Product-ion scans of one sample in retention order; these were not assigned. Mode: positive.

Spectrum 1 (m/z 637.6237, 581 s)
strong (>30%): 619.2866 569.3223 560.2728 559.2693 549.2874
medium (5-30%): 634.4564 503.2433 430.9085 362.9317 226.9470

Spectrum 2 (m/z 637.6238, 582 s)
strong (>30%): 619.2925 587.2627 560.2713 559.2703
medium (5-30%): 620.2905 561.2785 545.2515 486.1998 362.9225 226.9473

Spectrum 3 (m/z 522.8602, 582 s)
strong (>30%): 521.3209 464.3837 360.3373 272.3255 270.3147 254.0589 249.1012 209.1934 149.0882 125.0577

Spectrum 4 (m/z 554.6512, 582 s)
strong (>30%): 552.3575 551.3514 516.3547 417.3972 417.2329 375.2559 348.2117 255.1415 133.0811 111.0846

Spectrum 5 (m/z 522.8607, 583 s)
strong (>30%): 520.3229 437.1158 294.1809 288.1819 271.3200 270.3112 267.2309 235.1768 193.1536 184.8891

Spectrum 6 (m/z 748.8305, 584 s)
strong (>30%): 745.4229 712.4664 528.2955 466.2493 465.2545 464.2546 456.2682 385.2538 384.2494 361.2349

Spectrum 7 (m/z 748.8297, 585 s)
strong (>30%): 745.4203 712.4916 683.4390 492.2482 464.2518 456.2675 403.3079 402.3014 385.2543 384.2516

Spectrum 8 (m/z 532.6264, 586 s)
strong (>30%): 530.3780 529.8804 529.4230 529.3895 529.3110 521.8729 521.3638 395.2365 276.1514 133.0883

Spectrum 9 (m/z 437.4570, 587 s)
strong (>30%): 435.3797 397.3767 373.3821 367.3171 326.9073 321.8654 304.9077 267.1631 264.9369 113.9636

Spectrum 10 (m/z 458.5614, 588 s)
strong (>30%): 416.3211 399.3124 398.3088 356.2983
medium (5-30%): 429.3675 417.3210 357.3008 192.0679 174.0610 108.0462

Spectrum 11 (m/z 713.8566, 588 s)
strong (>30%): 387.1151 378.2552 361.2405 343.7855 261.1094 259.0775 258.1120 257.0992 256.2518 253.0661

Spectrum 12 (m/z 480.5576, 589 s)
strong (>30%): 421.2940 420.2903 356.2982
medium (5-30%): 398.3066 357.2999 279.1920

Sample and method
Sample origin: Cyanobacteria
Mass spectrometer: maXis
Preparation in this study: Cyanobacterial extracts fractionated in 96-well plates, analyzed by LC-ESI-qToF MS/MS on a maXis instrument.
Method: LC-ESI-qToF MS/MS, maXis
Dataset: Cyanobacteria
Accession: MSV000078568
